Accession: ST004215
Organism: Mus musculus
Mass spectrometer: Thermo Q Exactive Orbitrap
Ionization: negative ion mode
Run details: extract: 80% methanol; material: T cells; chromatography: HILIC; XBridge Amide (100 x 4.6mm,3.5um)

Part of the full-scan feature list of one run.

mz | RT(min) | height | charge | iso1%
189.088 | 7.39 | 4.3e4 | - | -
152.064 | 7.39 | 2.9e4 | - | -
130.082 | 7.42 | 4.0e5 | - | -
89.034 | 7.42 | 2.0e5 | - | -
130.128 | 7.42 | 1.8e5 | - | -
129.060 | 7.42 | 9.3e4 | - | -
131.075 | 7.42 | 6.2e4 | - | -
129.014 | 7.42 | 5.6e4 | - | -
88.012 | 7.42 | 4.9e4 | - | -
111.009 | 7.42 | 4.3e4 | - | -
174.077 | 7.42 | 4.0e4 | - | -
128.015 | 7.42 | 3.8e4 | - | -
182.057 | 7.42 | 3.6e4 | - | -
261.124 | 7.42 | 3.5e4 | - | -
92.035 | 7.44 | 5.5e5 | - | -
89.003 | 7.44 | 4.5e5 | - | -
172.061 | 7.44 | 7.4e4 | - | -
192.959 | 7.44 | 6.7e4 | - | -
175.025 | 7.44 | 5.2e4 | - | -
137.044 | 7.44 | 3.1e4 | - | -
158.061 | 7.44 | 2.9e4 | - | -
118.969 | 7.47 | 1.9e5 | - | -
200.093 | 7.47 | 1.6e5 | - | -
201.025 | 7.47 | 1.5e5 | - | -
186.114 | 7.47 | 1.4e5 | - | -
269.054 | 7.47 | 1.1e5 | - | -
203.083 | 7.47 | 8.5e4 | - | -
155.083 | 7.47 | 4.9e4 | - | -
208.935 | 7.47 | 4.6e4 | - | -
131.031 | 7.47 | 4.4e4 | - | -
231.135 | 7.47 | 3.6e4 | - | -
146.054 | 7.47 | 3.5e4 | - | -
175.061 | 7.47 | 3.3e4 | - | -
89.047 | 7.50 | 3.8e5 | - | -
116.067 | 7.50 | 1.4e5 | - | -
131.066 | 7.50 | 9.2e4 | - | -
133.076 | 7.50 | 8.5e4 | - | -
139.015 | 7.50 | 5.8e4 | - | -
228.143 | 7.50 | 4.5e4 | - | -
163.061 | 7.50 | 3.8e4 | - | -
212.023 | 7.53 | 1.1e5 | - | -
99.008 | 7.53 | 6.6e4 | - | -
201.077 | 7.53 | 5.5e4 | - | -
116.105 | 7.53 | 5.4e4 | - | -
123.020 | 7.53 | 4.9e4 | - | -
202.108 | 7.53 | 4.5e4 | - | -
180.043 | 7.53 | 4.4e4 | - | -
85.066 | 7.53 | 4.0e4 | - | -
101.061 | 7.53 | 2.8e4 | - | -
217.003 | 7.56 | 2.6e5 | - | -
187.109 | 7.56 | 2.3e5 | - | -
249.113 | 7.56 | 1.8e5 | - | -
176.056 | 7.56 | 1.4e5 | - | -
229.048 | 7.56 | 1.0e5 | - | -
152.996 | 7.56 | 4.7e4 | - | -
123.034 | 7.56 | 4.5e4 | - | -
129.934 | 7.56 | 3.7e4 | - | -
166.051 | 7.56 | 3.5e4 | - | -
207.051 | 7.56 | 3.3e4 | - | -
230.923 | 7.56 | 2.8e4 | - | -
130.082 | 7.58 | 4.9e5 | - | -
89.002 | 7.58 | 3.9e5 | - | -
134.943 | 7.58 | 3.2e5 | - | -
130.126 | 7.58 | 1.9e5 | - | -
129.051 | 7.58 | 1.1e5 | - | -
215.056 | 7.58 | 1.1e5 | - | -
129.052 | 7.58 | 8.7e4 | - | -
158.939 | 7.58 | 5.6e4 | - | -
99.045 | 7.58 | 5.5e4 | - | -
204.020 | 7.58 | 5.0e4 | - | -
229.119 | 7.58 | 4.5e4 | - | -
100.040 | 7.58 | 3.6e4 | - | -
129.075 | 7.58 | 3.6e4 | - | -
92.035 | 7.61 | 5.5e5 | - | -
137.036 | 7.61 | 4.3e5 | - | -
197.808 | 7.61 | 3.3e5 | - | -
195.811 | 7.61 | 1.9e5 | - | -
173.093 | 7.61 | 1.1e5 | - | -
181.014 | 7.61 | 9.8e4 | - | -
166.027 | 7.61 | 3.2e4 | - | -
116.076 | 7.64 | 1.2e5 | - | -
131.076 | 7.64 | 9.0e4 | - | -
119.039 | 7.64 | 8.4e4 | - | -
89.002 | 7.67 | 3.3e5 | - | -
228.064 | 7.67 | 1.3e5 | - | -
130.070 | 7.67 | 1.3e5 | - | -
217.083 | 7.67 | 9.0e4 | - | -
121.034 | 7.67 | 7.5e4 | - | -
90.030 | 7.67 | 6.9e4 | - | -
121.033 | 7.67 | 5.4e4 | - | -
89.048 | 7.69 | 3.3e5 | - | -
201.113 | 7.69 | 2.5e5 | - | -
126.020 | 7.69 | 8.9e4 | - | -
91.031 | 7.69 | 7.2e4 | - | -
156.984 | 7.69 | 4.5e4 | - | -
179.082 | 7.69 | 3.5e4 | - | -
144.030 | 7.72 | 2.0e5 | - | -
156.998 | 7.72 | 7.0e4 | - | -
130.108 | 7.72 | 6.6e4 | - | -
254.968 | 7.72 | 5.4e4 | - | -
103.023 | 7.72 | 5.0e4 | - | -
116.929 | 7.72 | 4.2e4 | - | -
170.046 | 7.72 | 4.2e4 | - | -
187.061 | 7.72 | 3.7e4 | - | -
173.057 | 7.72 | 3.6e4 | - | -
130.104 | 7.75 | 1.3e5 | - | -
130.071 | 7.75 | 1.1e5 | - | -
77.040 | 7.75 | 8.7e4 | - | -
187.134 | 7.75 | 5.1e4 | - | -
189.077 | 7.75 | 5.1e4 | - | -
214.109 | 7.75 | 4.7e4 | - | -
231.135 | 7.75 | 4.4e4 | - | -
198.114 | 7.75 | 4.4e4 | - | -
297.243 | 7.75 | 3.7e4 | - | -
199.061 | 7.75 | 3.2e4 | - | -
62.021 | 7.75 | 3.1e4 | - | -
160.911 | 7.75 | 3.0e4 | - | -
128.030 | 7.78 | 5.7e5 | - | -
211.001 | 7.78 | 4.1e5 | - | -
128.052 | 7.78 | 1.6e5 | - | -
128.043 | 7.78 | 1.3e5 | - | -
173.045 | 7.78 | 1.2e5 | - | -
224.023 | 7.78 | 6.6e4 | - | -
159.103 | 7.78 | 6.6e4 | - | -
77.016 | 7.78 | 5.1e4 | - | -
119.070 | 7.78 | 4.7e4 | - | -
199.097 | 7.78 | 4.2e4 | - | -
144.042 | 7.78 | 3.9e4 | - | -
205.072 | 7.78 | 3.9e4 | - | -
240.135 | 7.78 | 3.8e4 | - | -
157.123 | 7.78 | 3.6e4 | - | -
226.012 | 7.81 | 4.3e5 | - | -
129.032 | 7.81 | 3.9e5 | - | -
210.038 | 7.81 | 3.1e5 | - | -
201.968 | 7.81 | 2.8e5 | - | -
185.994 | 7.81 | 2.3e5 | - | -
218.067 | 7.81 | 2.3e5 | - | -
157.025 | 7.81 | 2.2e5 | - | -
279.060 | 7.81 | 2.1e5 | - | -
295.034 | 7.81 | 2.1e5 | - | -
203.067 | 7.81 | 2.1e5 | - | -
130.126 | 7.81 | 2.1e5 | - | -
89.034 | 7.81 | 1.8e5 | - | -
203.965 | 7.81 | 1.2e5 | - | -
215.056 | 7.81 | 7.2e4 | - | -
175.061 | 7.81 | 7.2e4 | - | -
112.004 | 7.81 | 6.8e4 | - | -
187.991 | 7.81 | 6.4e4 | - | -
224.104 | 7.81 | 5.4e4 | - | -
138.031 | 7.81 | 4.6e4 | - | -
82.030 | 7.81 | 4.0e4 | - | -
215.092 | 7.81 | 4.0e4 | - | -
170.057 | 7.81 | 3.7e4 | - | -
203.056 | 7.81 | 3.4e4 | - | -
163.015 | 7.81 | 3.0e4 | - | -
124.040 | 7.83 | 3.5e5 | - | -
201.124 | 7.83 | 1.9e5 | - | -
149.045 | 7.83 | 1.7e5 | - | -
187.072 | 7.83 | 1.3e5 | - | -
155.046 | 7.83 | 8.7e4 | - | -
132.030 | 7.83 | 7.7e4 | - | -
128.046 | 7.83 | 7.5e4 | - | -
152.035 | 7.83 | 5.6e4 | - | -
171.041 | 7.83 | 5.1e4 | - | -
131.046 | 7.83 | 4.6e4 | - | -
146.054 | 7.83 | 4.0e4 | - | -
229.156 | 7.86 | 1.0e5 | - | -
90.031 | 7.86 | 7.7e4 | - | -
280.104 | 7.86 | 7.2e4 | - | -
211.082 | 7.86 | 4.5e4 | - | -
261.124 | 7.86 | 3.4e4 | - | -
187.038 | 7.89 | 1.5e5 | - | -
189.035 | 7.89 | 5.8e4 | - | -
258.056 | 7.89 | 4.1e4 | - | -
141.067 | 7.92 | 4.6e4 | - | -
319.130 | 7.92 | 3.6e4 | - | -
111.009 | 7.92 | 3.5e4 | - | -
173.118 | 7.92 | 3.0e4 | - | -
86.025 | 7.92 | 2.9e4 | - | -
130.082 | 7.94 | 5.4e5 | - | -
143.035 | 7.94 | 2.3e5 | - | -
256.059 | 7.94 | 1.5e5 | - | -
116.068 | 7.94 | 1.4e5 | - | -
127.017 | 7.94 | 7.5e4 | - | -
349.126 | 7.94 | 7.0e4 | - | -
132.954 | 7.94 | 3.6e4 | - | -
89.047 | 7.97 | 3.8e5 | - | -
152.048 | 7.97 | 5.9e4 | - | -
303.083 | 7.97 | 4.2e4 | - | -
260.112 | 7.97 | 3.7e4 | - | -
121.065 | 7.97 | 3.6e4 | - | -
94.972 | 7.97 | 3.5e4 | - | -
175.001 | 7.97 | 3.0e4 | - | -
130.127 | 8.00 | 2.2e5 | - | -
116.068 | 8.00 | 1.3e5 | - | -
159.030 | 8.00 | 8.4e4 | - | -
149.047 | 8.00 | 7.6e4 | - | -
116.105 | 8.00 | 7.5e4 | - | -
162.031 | 8.00 | 4.6e4 | - | -
157.098 | 8.00 | 3.5e4 | - | -
